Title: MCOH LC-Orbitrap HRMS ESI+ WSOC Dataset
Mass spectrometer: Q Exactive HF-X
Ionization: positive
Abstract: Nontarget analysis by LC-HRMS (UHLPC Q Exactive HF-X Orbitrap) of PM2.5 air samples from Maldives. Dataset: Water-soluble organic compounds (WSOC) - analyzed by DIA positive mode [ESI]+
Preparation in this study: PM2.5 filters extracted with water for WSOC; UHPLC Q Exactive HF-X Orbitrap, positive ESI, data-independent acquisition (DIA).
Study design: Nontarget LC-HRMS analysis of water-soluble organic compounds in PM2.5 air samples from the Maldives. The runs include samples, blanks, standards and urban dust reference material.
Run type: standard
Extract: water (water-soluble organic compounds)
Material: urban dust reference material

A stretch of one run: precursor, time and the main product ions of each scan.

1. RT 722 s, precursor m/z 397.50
53.0389:5 55.0181:4 55.0545:9 59.0606:100 65.0387:5 67.0543:11 69.0336:5 69.0700:4 77.0409:7 79.0590:15 81.0772:9 83.0567:4 89.0658:4 91.0594:24 93.0741:7 95.0535:6 95.0898:6 103.0566:5 105.0711:10 107.0868:4 115.0543:11 117.0699:5 119.0856:4 128.0620:8 129.0699:5 141.0700:4 152.0621:5 165.0700:6

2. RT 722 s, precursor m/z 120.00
50.0155:20 51.0233:23 53.0025:14 53.0389:28 55.0181:11 55.0545:48 60.0446:27 65.0387:43 67.0543:44 69.0700:11 77.0409:12 79.0590:46 81.0772:35 91.0594:100 93.0741:22 94.0694:12 95.0534:24 95.0898:14 96.0487:24 98.9875:32 103.0566:15 105.0460:19 105.0711:30 108.0820:18 109.0522:21 110.0600:14 115.0542:19 117.0698:13

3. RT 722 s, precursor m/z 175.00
51.0233:38 53.0389:27 63.0231:34 65.0387:61 67.0543:20 77.0409:42 79.0590:37 81.0772:26 89.0446:46 91.0594:86 93.0741:29 95.0534:34 95.0898:21 98.9875:94 103.0565:23 105.0459:24 105.0711:58 107.0867:22 115.0542:77 117.0698:47 119.0855:43 128.0620:24 146.0601:19 147.0805:24 160.0756:100 161.0596:19 161.1073:31 167.0856:23

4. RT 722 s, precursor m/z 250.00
53.0389:36 55.0545:29 65.0387:52 67.0543:32 77.0409:43 79.0590:47 81.0772:30 89.0446:26 91.0594:100 93.0741:22 95.0534:37 95.0898:29 103.0565:26 105.0459:24 105.0711:28 107.0867:18 115.0542:95 119.0855:21 128.0620:55 129.0698:17 130.0651:17 133.1012:19 139.0543:17 141.0699:20 152.0621:37 158.0965:19 161.1324:30 165.0699:25

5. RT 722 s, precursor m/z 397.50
53.0389:5 55.0182:4 55.0545:9 59.0606:100 65.0387:5 67.0544:11 69.0336:5 69.0700:4 77.0409:7 79.0590:15 81.0773:10 89.0658:4 91.0594:25 93.0742:7 95.0535:7 95.0899:6 103.0566:6 105.0711:11 107.0868:4 115.0543:11 117.0699:5 119.0856:5 128.0621:9 129.0699:6 141.0700:4 152.0621:5 165.0701:7 178.0780:4

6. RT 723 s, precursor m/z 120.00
50.0155:20 51.0233:26 53.0025:12 53.0389:28 55.0545:46 60.0446:28 63.0231:11 65.0387:41 67.0543:43 69.0700:11 77.0409:11 79.0590:47 81.0772:32 91.0594:100 93.0741:20 94.0694:11 95.0534:26 95.0898:13 96.0487:22 98.9875:32 103.0566:16 105.0460:19 105.0711:34 108.0820:16 109.0522:29 110.0600:11 115.0543:18 117.0699:14

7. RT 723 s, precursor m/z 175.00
51.0233:35 53.0389:28 63.0231:36 65.0387:64 67.0543:19 77.0409:39 79.0590:38 81.0772:26 89.0446:48 91.0594:88 93.0741:30 95.0534:35 95.0898:19 98.9875:85 103.0565:24 105.0459:26 105.0711:58 107.0867:22 115.0542:77 117.0698:47 119.0855:45 128.0620:26 131.0855:17 146.0601:18 147.0804:24 160.0756:100 161.1073:42 167.0856:17

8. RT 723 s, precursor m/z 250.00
53.0389:33 55.0545:26 65.0387:48 67.0543:30 77.0409:39 79.0590:43 81.0772:31 89.0446:23 91.0594:100 93.0741:23 95.0534:37 95.0898:30 103.0565:24 105.0459:22 105.0711:29 107.0867:21 115.0542:91 119.0855:22 121.1011:18 128.0620:51 130.0651:17 133.1011:18 141.0699:18 152.0621:34 158.0965:18 161.1074:17 161.1324:31 165.0699:25

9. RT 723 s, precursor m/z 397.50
53.0389:5 55.0182:4 55.0545:9 59.0606:100 65.0387:5 67.0544:10 69.0336:4 69.0700:4 77.0409:7 79.0590:14 81.0773:9 83.0567:4 89.0658:4 91.0594:24 93.0742:7 95.0535:6 95.0899:6 103.0566:5 105.0711:10 107.0868:4 115.0543:10 117.0699:4 119.0856:4 128.0621:8 129.0700:5 141.0700:4 152.0622:4 165.0700:7

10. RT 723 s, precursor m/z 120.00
50.0155:19 51.0233:22 53.0025:13 53.0389:29 55.0181:10 55.0545:43 60.0446:30 63.0231:12 65.0387:41 67.0543:43 77.0409:13 79.0590:45 80.0543:12 81.0772:35 91.0594:100 93.0741:22 95.0534:29 95.0898:12 96.0487:19 98.9875:28 103.0565:13 105.0459:20 105.0711:36 108.0819:15 109.0522:38 110.0600:12 115.0542:18 117.0698:13

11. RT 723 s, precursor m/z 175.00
51.0233:44 53.0389:31 63.0231:38 65.0387:67 67.0543:21 77.0409:42 79.0590:38 81.0772:29 89.0446:54 91.0594:95 93.0741:32 95.0534:35 95.0898:24 98.9875:68 103.0565:26 105.0459:25 105.0711:57 107.0867:23 115.0542:80 117.0698:48 119.0855:41 128.0620:26 130.0651:21 144.0808:24 147.0804:26 160.0756:100 161.1072:58 172.0757:19

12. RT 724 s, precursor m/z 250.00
53.0389:34 55.0545:27 65.0387:53 67.0543:32 77.0409:40 79.0590:46 81.0772:34 89.0446:25 91.0594:100 93.0741:23 95.0534:39 95.0898:33 103.0565:25 105.0459:23 105.0711:29 107.0867:22 115.0542:94 119.0855:23 121.1012:18 128.0620:54 130.0651:20 133.1011:20 141.0699:19 152.0621:32 158.0965:20 161.1072:26 161.1324:31 165.0700:27

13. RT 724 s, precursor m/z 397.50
53.0389:5 55.0182:4 55.0545:10 59.0606:100 65.0387:5 67.0544:11 69.0336:4 69.0700:4 77.0409:7 79.0590:15 81.0773:10 83.0567:4 91.0594:25 93.0742:8 95.0535:7 95.0899:6 103.0566:6 105.0711:11 107.0868:4 115.0543:12 117.0699:5 119.0856:5 128.0621:9 129.0699:6 141.0700:5 152.0622:5 165.0700:7 178.0779:4

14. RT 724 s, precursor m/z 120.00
50.0155:21 51.0233:23 53.0025:13 53.0389:29 55.0182:11 55.0545:44 60.0446:31 63.0231:12 65.0387:42 67.0543:43 69.0699:12 77.0409:12 79.0590:47 81.0772:35 91.0594:100 93.0741:24 95.0534:27 95.0898:13 96.0487:21 98.9875:27 103.0566:15 105.0460:20 105.0711:35 108.0820:15 109.0522:49 110.0601:13 115.0543:18 117.0699:14

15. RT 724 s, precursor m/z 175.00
51.0233:34 53.0389:28 63.0231:34 65.0387:59 77.0409:39 79.0590:33 81.0772:25 89.0446:50 91.0594:88 93.0741:30 95.0534:37 95.0898:20 98.9875:56 103.0565:27 105.0459:24 105.0711:55 107.0867:23 115.0542:74 117.0698:43 119.0855:40 128.0620:24 130.0651:36 144.0808:26 147.0805:23 148.0757:20 160.0756:100 161.1072:65 172.0757:20

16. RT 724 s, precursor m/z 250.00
53.0389:33 55.0545:25 65.0387:50 67.0543:26 77.0409:40 79.0590:41 81.0772:28 89.0446:25 91.0594:100 93.0741:19 95.0534:36 95.0898:26 103.0565:24 105.0459:24 105.0711:26 107.0867:18 115.0542:95 119.0856:19 128.0620:52 129.0698:17 130.0651:19 141.0699:18 144.0809:19 152.0621:34 158.0965:18 161.1073:30 161.1324:22 165.0700:26

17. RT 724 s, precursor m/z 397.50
53.0389:5 55.0182:5 55.0545:10 59.0606:100 65.0387:5 67.0544:12 69.0336:4 69.0700:4 77.0409:7 79.0590:15 81.0773:10 83.0567:4 91.0594:24 93.0742:7 95.0535:6 95.0899:6 103.0566:6 105.0711:11 107.0868:4 115.0543:12 117.0699:5 119.0856:5 128.0621:9 129.0700:6 141.0700:5 152.0621:5 165.0701:7 178.0779:4

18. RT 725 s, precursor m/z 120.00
50.0154:22 51.0233:24 53.0025:13 53.0389:32 55.0545:41 60.0446:28 63.0231:11 65.0387:42 67.0543:43 69.0699:13 77.0409:11 79.0590:48 80.0543:12 81.0772:37 91.0594:100 93.0741:20 95.0534:29 95.0898:14 96.0487:21 98.9875:25 103.0566:14 105.0459:22 105.0711:39 108.0819:16 109.0522:50 110.0600:13 115.0542:18 117.0698:12

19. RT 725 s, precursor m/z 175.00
51.0233:52 53.0389:36 63.0231:40 65.0387:75 77.0409:54 79.0590:37 81.0772:29 89.0446:58 91.0594:100 93.0741:31 95.0534:43 95.0898:24 98.9875:49 103.0565:32 105.0459:31 105.0711:55 107.0867:25 115.0542:81 117.0698:43 119.0855:38 128.0620:27 130.0651:68 144.0808:32 147.0805:24 148.0757:48 160.0756:97 161.1072:79 172.0756:25

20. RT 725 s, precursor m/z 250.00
53.0389:30 55.0545:24 65.0387:49 67.0543:27 77.0409:41 79.0590:41 81.0772:30 89.0446:25 91.0594:100 93.0741:24 95.0534:36 95.0898:27 103.0565:25 105.0459:23 105.0711:30 107.0867:21 115.0542:94 119.0855:21 128.0620:53 130.0651:23 141.0699:19 144.0808:20 152.0621:31 158.0965:23 161.1074:38 161.1324:22 165.0699:26 232.1329:21

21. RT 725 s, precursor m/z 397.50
53.0389:5 55.0182:4 55.0545:10 59.0606:100 65.0387:5 67.0544:11 69.0700:4 77.0409:6 79.0590:16 81.0773:10 83.0567:4 91.0594:23 93.0742:7 95.0535:6 95.0899:6 103.0566:6 105.0711:10 107.0868:4 109.0648:3 115.0543:11 117.0699:5 119.0856:4 128.0621:7 129.0699:5 141.0700:5 152.0622:4 165.0700:7 178.0779:4

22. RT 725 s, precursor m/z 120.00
50.0155:20 51.0233:24 53.0025:13 53.0389:31 55.0181:11 55.0545:45 60.0446:30 65.0387:37 67.0543:43 69.0699:12 77.0409:13 79.0590:47 80.0543:11 81.0772:38 91.0593:100 93.0741:20 95.0534:27 95.0898:13 96.0487:18 98.9875:21 103.0565:14 105.0459:19 105.0710:37 108.0819:12 109.0522:52 110.0600:14 115.0542:17 117.0698:11

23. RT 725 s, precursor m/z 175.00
51.0233:46 53.0389:32 63.0231:34 65.0387:68 77.0409:48 79.0590:31 81.0772:25 89.0446:47 91.0593:87 93.0741:28 95.0534:39 95.0898:19 98.9875:34 103.0565:33 105.0459:28 105.0710:50 107.0867:21 115.0542:65 117.0698:36 119.0855:35 130.0651:100 144.0808:27 145.0648:19 147.0805:20 148.0756:78 160.0756:82 161.1072:70 172.0756:24

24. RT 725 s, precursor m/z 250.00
53.0389:31 55.0545:24 65.0387:51 67.0543:24 77.0409:42 79.0590:40 81.0772:27 89.0446:27 91.0594:100 93.0741:20 95.0534:37 95.0898:24 103.0565:24 105.0459:23 105.0711:26 107.0867:17 115.0542:96 119.0855:18 128.0620:53 129.0699:17 130.0651:22 139.0543:20 141.0699:18 144.0809:20 152.0621:34 158.0965:19 161.1073:35 165.0699:26

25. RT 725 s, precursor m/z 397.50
53.0389:5 55.0182:4 55.0545:9 59.0606:100 65.0387:5 67.0544:11 69.0700:4 77.0409:7 79.0590:15 81.0773:10 83.0567:4 91.0594:25 93.0742:8 95.0535:7 95.0899:6 103.0566:6 105.0712:11 107.0868:4 109.0648:3 115.0543:12 117.0699:5 119.0856:5 128.0621:9 129.0699:5 141.0700:5 152.0622:4 165.0700:7 178.0779:4

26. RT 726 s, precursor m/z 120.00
50.0154:20 51.0233:23 53.0025:12 53.0389:29 55.0545:40 60.0446:31 63.0231:10 65.0387:42 67.0543:42 69.0699:10 77.0408:10 79.0590:44 80.0543:11 81.0772:39 91.0593:100 93.0741:20 95.0534:28 95.0898:13 96.0487:18 98.9875:22 103.0565:14 105.0459:20 105.0710:38 108.0819:13 109.0522:49 110.0600:13 115.0542:16 117.0698:12

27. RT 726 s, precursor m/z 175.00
51.0233:34 53.0389:24 63.0231:25 65.0387:48 77.0409:38 79.0590:20 81.0772:18 85.0576:16 89.0446:37 91.0594:63 93.0741:20 95.0534:29 95.0898:16 98.9875:19 103.0565:27 105.0459:21 105.0710:34 107.0867:16 115.0542:42 117.0698:25 119.0855:25 128.0620:14 130.0651:100 144.0808:20 148.0756:78 160.0756:56 161.1072:52 172.0756:20

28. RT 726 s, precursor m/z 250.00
51.0233:22 53.0389:35 55.0545:23 59.0606:18 65.0387:52 67.0543:26 77.0409:40 79.0590:42 81.0772:29 89.0446:28 91.0594:100 93.0741:20 95.0534:37 95.0898:26 103.0565:23 105.0459:25 105.0710:27 107.0867:19 115.0542:94 119.0855:19 128.0620:52 130.0651:24 139.0543:20 141.0699:19 152.0620:33 158.0964:19 161.1073:33 165.0699:25

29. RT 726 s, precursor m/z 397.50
53.0389:5 55.0182:4 55.0545:9 59.0606:100 65.0387:5 67.0544:10 69.0700:4 77.0409:7 79.0591:15 81.0773:9 83.0567:4 91.0594:24 93.0742:8 95.0535:7 95.0899:6 103.0566:6 105.0711:11 107.0868:4 115.0543:12 117.0699:5 119.0856:5 128.0621:8 129.0700:6 141.0700:5 152.0622:5 153.0705:3 165.0701:8 178.0780:4

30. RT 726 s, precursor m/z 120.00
50.0155:20 51.0233:25 53.0025:12 53.0389:30 55.0181:10 55.0545:40 60.0446:32 63.0231:12 65.0387:40 67.0543:40 69.0699:11 77.0409:12 79.0590:48 81.0772:38 91.0594:100 93.0741:21 95.0534:27 95.0898:14 96.0487:21 98.9875:20 103.0565:14 105.0459:21 105.0711:38 108.0820:12 109.0522:45 110.0600:11 115.0542:15 117.0698:12
